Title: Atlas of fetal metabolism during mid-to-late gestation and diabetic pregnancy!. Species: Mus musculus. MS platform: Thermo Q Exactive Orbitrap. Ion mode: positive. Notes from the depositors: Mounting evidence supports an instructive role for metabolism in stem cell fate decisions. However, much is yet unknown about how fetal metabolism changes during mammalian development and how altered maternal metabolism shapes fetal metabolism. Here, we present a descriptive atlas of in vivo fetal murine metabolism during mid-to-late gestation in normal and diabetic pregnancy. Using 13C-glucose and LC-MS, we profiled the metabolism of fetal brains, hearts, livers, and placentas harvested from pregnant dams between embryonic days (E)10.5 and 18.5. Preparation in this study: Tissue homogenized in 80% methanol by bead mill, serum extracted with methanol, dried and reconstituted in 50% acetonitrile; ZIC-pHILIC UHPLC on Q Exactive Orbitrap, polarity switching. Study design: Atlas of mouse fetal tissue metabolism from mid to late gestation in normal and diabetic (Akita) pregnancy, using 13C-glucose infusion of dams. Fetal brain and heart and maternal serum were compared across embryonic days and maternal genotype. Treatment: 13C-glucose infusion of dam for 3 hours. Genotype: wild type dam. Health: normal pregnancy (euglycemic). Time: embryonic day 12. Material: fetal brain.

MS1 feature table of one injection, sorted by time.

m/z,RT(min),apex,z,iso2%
586.9743,9.63,6.1e4,1,-
136.0512,9.63,5.0e4,-,-
212.1147,9.63,4.6e4,-,-
709.6460,9.63,3.7e4,-,-
159.0396,9.63,3.2e4,-,-
280.1130,9.63,2.8e4,-,-
589.0071,9.63,2.8e4,-,-
534.9851,9.63,2.5e4,-,-
199.0322,9.63,2.2e4,-,-
425.0443,9.63,2.1e4,-,-
719.0881,9.63,2.0e4,-,-
545.9470,9.63,1.9e4,-,-
258.6618,9.63,1.5e4,-,-
200.0352,9.63,1.3e4,-,-
126.9989,9.63,1.3e4,-,-
426.9896,9.63,1.2e4,-,-
264.1585,9.63,1.0e4,-,-
183.1012,9.63,1.0e4,-,-
410.1826,9.63,9.9e3,-,-
330.2011,9.63,9.4e3,-,-
277.1983,9.63,9.1e3,-,-
212.0585,9.68,1.8e5,-,-
242.6411,9.68,1.1e5,2,-
710.2188,9.68,1.1e5,-,-
278.0625,9.68,1.1e5,1,23
136.0614,9.68,9.4e4,-,-
621.5675,9.68,8.5e4,-,-
261.0362,9.68,6.9e4,1,-
319.1122,9.68,5.5e4,-,-
284.0826,9.68,3.8e4,-,-
621.8168,9.68,3.8e4,-,-
281.0727,9.68,3.6e4,-,-
567.9673,9.68,3.0e4,-,-
828.4216,9.68,2.7e4,-,-
225.0153,9.68,2.6e4,-,-
172.0963,9.68,2.3e4,-,-
333.0851,9.68,2.3e4,-,-
507.8690,9.68,2.2e4,-,-
750.0666,9.68,2.2e4,-,-
267.0560,9.68,2.2e4,-,-
195.9766,9.68,1.5e4,-,-
394.1879,9.68,1.5e4,-,-
421.1987,9.68,1.2e4,-,-
202.1068,9.68,1.1e4,-,-
709.9325,9.73,1.0e5,-,-
277.1019,9.73,9.5e4,1,-
744.0800,9.73,6.9e4,1,-
551.9503,9.73,6.7e4,1,18
621.0653,9.73,3.3e4,1,-
827.9200,9.73,2.8e4,3,-
372.5436,9.73,2.3e4,-,-
145.0968,9.73,1.7e4,-,-
283.0178,9.73,1.5e4,-,-
158.0960,9.73,8.9e3,-,-
212.1745,9.79,1.4e5,-,-
290.1447,9.79,4.9e4,-,-
212.1373,9.79,4.6e4,-,-
221.1486,9.79,3.5e4,-,-
649.9292,9.79,2.4e4,-,-
710.6477,9.79,1.7e4,-,-
567.9289,9.79,1.6e4,-,-
247.0929,9.79,1.6e4,-,-
643.9242,9.79,1.4e4,-,-
206.1018,9.79,1.2e4,-,-
276.1544,9.84,1.8e5,1,-
131.1176,9.84,1.7e5,1,-
529.9850,9.84,1.1e5,-,-
709.7891,9.84,7.5e4,-,-
133.1243,9.84,6.3e4,-,-
386.2303,9.84,1.7e4,-,-
351.0672,9.84,1.3e4,-,-
545.9561,9.84,1.3e4,-,-
224.1275,9.84,1.2e4,-,-
631.1682,9.89,1.6e5,1,-
475.2016,9.89,8.2e4,1,-
336.1387,9.89,7.2e4,-,-
350.1543,9.89,5.0e4,-,-
516.1839,9.89,3.9e4,-,-
265.0551,9.89,3.4e4,-,-
488.1621,9.89,3.3e4,-,-
287.0864,9.89,3.0e4,-,-
308.1073,9.89,2.6e4,-,-
655.1678,9.89,1.7e4,-,-
292.0084,9.89,1.5e4,-,-
95.0606,9.89,1.3e4,-,-
160.1328,9.89,7.3e3,-,-
343.0524,9.95,1.5e5,1,-
404.0239,9.95,9.8e4,-,-
290.0971,9.95,7.5e4,-,-
212.1248,9.95,7.4e4,-,-
142.9477,9.95,6.8e4,-,-
192.0498,9.95,6.7e4,-,-
186.9998,9.95,2.6e4,-,-
218.9836,9.95,2.1e4,-,-
164.9295,9.95,1.8e4,-,-
349.0610,9.95,1.7e4,-,-
190.0097,9.95,1.4e4,-,-
204.0266,9.95,1.3e4,-,-
217.9492,9.95,1.3e4,-,-
158.9216,9.95,9.2e3,-,-
538.1659,10.00,1.1e5,1,-
340.0794,10.00,7.1e4,-,-
395.0852,10.00,4.7e4,-,-
366.1493,10.00,4.2e4,-,-
262.1382,10.00,3.4e4,-,-
316.1607,10.00,2.5e4,-,-
206.0547,10.00,1.4e4,-,-
332.0523,10.00,1.2e4,-,-
330.0720,10.00,9.5e3,-,-
367.1634,10.00,9.4e3,-,-
317.1529,10.00,9.3e3,-,-
212.1787,10.06,9.2e4,-,-
231.0368,10.06,3.5e4,-,-
214.0105,10.06,3.0e4,-,-
342.2008,10.06,2.7e4,-,-
291.0816,10.06,2.1e4,-,-
519.1771,10.06,1.7e4,-,-
218.1495,10.06,1.2e4,-,-
99.0555,10.06,1.0e4,-,-
134.0808,10.06,8.2e3,-,-
250.0501,10.11,1.3e5,-,-
212.0632,10.11,1.2e5,-,-
147.1124,10.11,9.8e4,-,-
238.0371,10.11,7.0e4,-,-
399.1431,10.11,6.3e4,-,-
382.1990,10.11,6.0e4,-,-
919.7346,10.11,2.9e4,2,-
176.0913,10.11,2.5e4,-,-
571.5648,10.11,2.0e4,-,-
439.2095,10.11,1.8e4,-,-
321.1276,10.11,1.6e4,-,-
710.7914,10.11,1.5e4,-,-
274.1752,10.11,1.1e4,-,-
828.7553,10.11,1.1e4,-,-
143.1176,10.11,1.1e4,-,-
172.1095,10.11,1.0e4,-,-
180.1014,10.11,8.9e3,-,-
286.2003,10.11,8.6e3,-,-
256.1748,10.11,7.6e3,-,-
152.0468,10.17,1.0e5,-,-
669.0767,10.17,9.9e4,1,54
651.1099,10.17,6.3e4,1,-
824.2442,10.17,4.2e4,1,-
657.1219,10.17,4.0e4,1,-
146.1648,10.17,3.7e4,-,-
70.5705,10.17,2.8e4,-,-
930.7232,10.17,2.7e4,2,-
484.1149,10.17,2.7e4,-,-
153.2875,10.17,1.8e4,-,-
320.1078,10.17,1.5e4,-,-
107.0703,10.17,1.2e4,-,-
370.2324,10.17,9.4e3,-,-
112.0506,10.17,8.7e3,-,-
355.0176,10.22,1.1e5,-,-
746.0954,10.22,8.7e4,1,-
537.0969,10.22,7.2e4,2,-
277.1020,10.22,7.0e4,-,-
590.0873,10.22,6.7e4,-,-
372.0441,10.22,4.4e4,-,-
613.1973,10.22,3.9e4,-,-
203.1392,10.22,2.6e4,-,-
203.1203,10.22,2.4e4,-,-
754.1753,10.22,1.6e4,-,-
828.5880,10.22,1.5e4,-,-
89.1076,10.22,1.1e4,-,-
322.0759,10.22,9.7e3,-,-
81.0451,10.22,9.5e3,-,-
189.1228,10.22,7.8e3,-,-
273.1469,10.27,1.2e5,1,-
203.1816,10.27,4.5e4,-,-
212.0503,10.27,3.1e4,-,-
206.1516,10.27,2.7e4,-,-
301.1514,10.27,2.5e4,-,-
556.1357,10.27,2.3e4,-,-
188.1152,10.27,2.0e4,-,-
749.0776,10.27,1.7e4,-,-
118.0999,10.27,9.3e3,-,-
104.0738,10.27,8.9e3,-,-
711.1240,10.32,2.1e5,1,16
104.1185,10.32,1.9e5,1,10
104.0787,10.32,1.8e5,-,-
104.1349,10.32,1.8e5,-,-
263.0864,10.32,1.7e5,1,-
104.1101,10.32,1.2e5,-,-
733.1057,10.32,9.3e4,1,14
612.1253,10.32,8.2e4,-,-
204.1469,10.32,5.7e4,-,-
300.1909,10.32,2.5e4,-,-
245.0759,10.32,2.4e4,-,-
755.0905,10.32,1.9e4,-,-
158.1283,10.32,1.2e4,-,-
148.1135,10.32,8.9e3,-,-
249.0708,10.38,4.4e4,-,-
198.9428,10.38,1.9e4,-,-
467.9952,10.38,1.5e4,-,-
224.9781,10.38,1.1e4,-,-
202.9967,10.38,1.0e4,-,-
285.0684,10.38,8.7e3,-,-
104.0963,10.43,1.7e5,1,-
104.1357,10.43,1.6e5,-,-
104.1189,10.43,1.6e5,1,13
104.0800,10.43,1.2e5,-,-
104.1034,10.43,1.0e5,-,-
248.0755,10.43,9.8e4,1,-
142.9382,10.43,9.1e4,-,-
105.1042,10.43,6.1e4,-,-
137.9828,10.43,5.2e4,-,-
104.1026,10.43,4.1e4,-,-
104.1128,10.43,3.5e4,-,-
257.9314,10.43,3.3e4,-,-
104.0936,10.43,3.0e4,-,-
133.0275,10.43,2.8e4,-,-
176.9610,10.43,2.2e4,-,-
164.9200,10.43,2.0e4,-,-
244.0226,10.43,1.9e4,-,-
529.9846,10.43,1.7e4,-,-
158.9120,10.43,1.6e4,-,-
290.0714,10.43,1.6e4,-,-
183.9647,10.43,1.5e4,-,-
340.0267,10.43,1.3e4,-,-
260.0003,10.43,1.2e4,-,-
397.1008,10.43,8.9e3,-,-
182.0840,10.43,7.6e3,-,-
103.0868,10.43,7.5e3,-,-
148.0964,10.49,1.8e4,-,-
264.0529,10.49,6.3e3,-,-
265.1108,10.55,6.5e4,-,-
621.9372,10.55,3.1e4,-,-
397.1635,10.55,9.4e3,-,-
384.2194,10.55,8.5e3,-,-
547.9697,10.61,2.1e5,1,16
523.9698,10.61,1.3e5,1,14
505.0104,10.61,9.7e4,1,-
212.1257,10.61,8.8e4,-,-
117.1022,10.61,8.2e4,-,-
507.0169,10.61,8.1e4,1,15
506.9421,10.61,7.4e4,1,19
564.9961,10.61,4.9e4,1,32
528.9405,10.61,2.8e4,-,-
487.9833,10.61,2.7e4,-,-
489.9907,10.61,2.2e4,-,-
561.9673,10.61,2.0e4,-,-
552.9863,10.61,1.9e4,-,-
990.9144,10.61,1.7e4,-,-
604.9176,10.61,1.6e4,-,-
526.9793,10.61,1.3e4,-,-
422.0341,10.61,1.3e4,-,-
528.9865,10.61,1.2e4,-,-
447.0397,10.61,1.2e4,-,-
391.1077,10.61,9.6e3,-,-
566.9223,10.61,8.3e3,-,-
76.0397,10.61,7.8e3,-,-
444.0298,10.67,1.6e5,1,9
506.9561,10.67,1.3e5,1,12
524.9536,10.67,3.0e4,-,-
563.9474,10.67,2.6e4,-,-
195.0405,10.67,2.6e4,-,-
175.0233,10.67,2.3e4,-,-
541.9805,10.67,2.0e4,-,-
550.9797,10.67,2.0e4,-,-
139.0022,10.67,1.6e4,-,-
310.0073,10.67,1.5e4,-,-
522.9301,10.67,1.2e4,-,-
215.0764,10.67,1.1e4,-,-
528.9226,10.67,9.8e3,-,-
449.0465,10.67,9.1e3,-,-
511.9731,10.67,9.0e3,-,-
585.9280,10.67,7.1e3,-,-
297.0556,10.72,1.3e5,1,28
213.0703,10.72,8.8e4,-,-
193.0337,10.72,8.0e4,-,-
296.0965,10.72,5.7e4,-,-
147.0283,10.72,4.9e4,-,-
256.0292,10.72,4.8e4,-,-
224.0756,10.72,4.7e4,-,-
214.0737,10.72,3.8e4,-,-
104.0975,10.72,3.8e4,-,-
698.9676,10.72,2.5e4,1,72
274.0396,10.72,2.3e4,-,-
409.0483,10.72,2.3e4,-,-
297.0998,10.72,2.2e4,-,-
194.0371,10.72,2.2e4,-,-
298.1031,10.72,2.2e4,-,-
569.9510,10.72,2.1e4,-,-
466.0114,10.72,1.8e4,-,-
205.1290,10.72,1.8e4,-,-
258.0359,10.72,1.7e4,-,-
606.0818,10.72,1.6e4,-,-
257.0325,10.72,1.6e4,-,-
313.0329,10.72,1.5e4,-,-
509.9671,10.72,1.3e4,-,-
363.1384,10.72,1.3e4,-,-
226.0821,10.72,1.2e4,-,-
254.0862,10.72,1.2e4,-,-
160.1076,10.72,1.1e4,-,-
394.1878,10.72,1.1e4,-,-
354.0056,10.72,9.2e3,-,-
92.0708,10.72,8.9e3,-,-
218.1015,10.72,6.5e3,-,-
230.9894,10.78,1.5e5,1,27
218.0254,10.78,8.5e4,-,-
264.0704,10.78,6.4e4,-,-
407.0416,10.78,3.8e4,-,-
219.0291,10.78,3.4e4,1,-
286.0523,10.78,1.9e4,-,-
233.9992,10.78,1.6e4,-,-
300.0651,10.78,1.5e4,-,-
239.0039,10.78,1.4e4,-,-
238.0914,10.78,1.3e4,-,-
256.0419,10.78,1.3e4,-,-
104.0435,10.78,1.0e4,-,-
266.1141,10.78,7.3e3,-,-
150.0579,10.78,6.0e3,-,-
236.9974,10.83,4.8e4,-,-
238.0008,10.83,1.4e4,-,-
202.1066,10.83,8.5e3,-,-
232.1173,10.83,6.4e3,-,-
212.1294,10.89,9.7e4,-,-
278.0110,10.89,2.0e4,-,-
270.1801,10.89,9.5e3,-,-
258.9790,10.89,9.2e3,-,-
206.1018,10.89,8.5e3,-,-
343.0085,10.89,8.3e3,-,-
112.0506,10.89,8.1e3,-,-
344.0120,10.89,7.5e3,-,-
252.9710,10.89,6.7e3,-,-
212.0142,10.94,1.1e5,-,-
505.9578,10.94,7.2e4,-,-
505.9728,10.94,3.8e4,-,-
250.0372,10.94,2.7e4,-,-
243.1366,10.94,2.1e4,-,-
189.0909,10.94,1.4e4,-,-
501.0164,10.94,1.0e4,-,-
284.1957,10.94,1.0e4,-,-
543.9561,10.94,9.7e3,-,-
562.9631,10.94,8.8e3,-,-
342.0053,10.94,8.7e3,-,-
156.0246,10.94,8.6e3,-,-
187.0959,10.94,7.8e3,-,-
206.0547,10.94,7.2e3,-,-
265.0551,10.94,7.0e3,-,-
404.0236,10.94,6.9e3,-,-
546.9850,11.00,4.8e4,1,-
522.9858,11.00,3.5e4,-,-
344.0477,11.00,2.8e4,-,-
527.9385,11.00,2.5e4,-,-
212.0720,11.00,1.7e4,-,-
372.0340,11.00,1.4e4,-,-
603.9346,11.00,1.4e4,-,-
219.1333,11.00,9.3e3,-,-
156.1281,11.00,7.8e3,-,-
299.9929,11.00,6.7e3,-,-
415.2095,11.00,5.7e3,-,-
328.0738,11.06,1.4e5,1,-
306.0743,11.06,6.1e4,-,-
175.1436,11.06,2.8e4,-,-
263.0863,11.06,2.6e4,-,-
539.1613,11.06,2.2e4,-,-
402.2251,11.06,1.2e4,-,-
350.0557,11.06,1.2e4,-,-
171.0527,11.06,8.8e3,-,-
392.2859,11.06,6.7e3,-,-
133.0795,11.11,5.0e4,-,-
133.0911,11.11,2.9e4,-,-
298.1862,11.11,1.8e4,-,-
133.0891,11.11,1.5e4,-,-
116.0566,11.11,1.2e4,-,-
213.1209,11.11,1.1e4,-,-
140.0209,11.11,6.2e3,-,-
344.1836,11.17,7.2e4,1,-
133.0570,11.17,5.3e4,-,-
133.1022,11.17,4.2e4,-,-
424.1003,11.17,4.0e4,-,-
136.1069,11.17,2.7e4,-,-
177.0864,11.17,1.3e4,-,-
133.1169,11.17,1.2e4,-,-
133.0853,11.17,1.2e4,-,-
134.1173,11.17,1.2e4,-,-
116.0749,11.17,1.1e4,-,-
133.1052,11.17,1.1e4,-,-
137.1101,11.17,1.0e4,-,-
195.0646,11.17,8.4e3,-,-
246.2420,11.17,6.2e3,-,-
155.0786,11.23,9.2e4,-,-
177.0605,11.23,3.0e4,-,-
163.1072,11.23,2.4e4,-,-
70.0657,11.23,1.9e4,-,-
469.1211,11.23,1.4e4,-,-
466.1110,11.23,1.4e4,-,-
195.0586,11.23,1.3e4,-,-
217.0528,11.23,1.1e4,-,-
275.0368,11.23,9.9e3,-,-
196.0926,11.23,9.8e3,-,-
330.0717,11.23,8.9e3,-,-
434.9832,11.23,7.9e3,-,-
253.0963,11.23,6.6e3,-,-
133.0555,11.29,5.1e4,-,-
133.1386,11.29,4.1e4,-,-
133.0928,11.29,3.3e4,-,-
158.9216,11.29,1.1e4,-,-
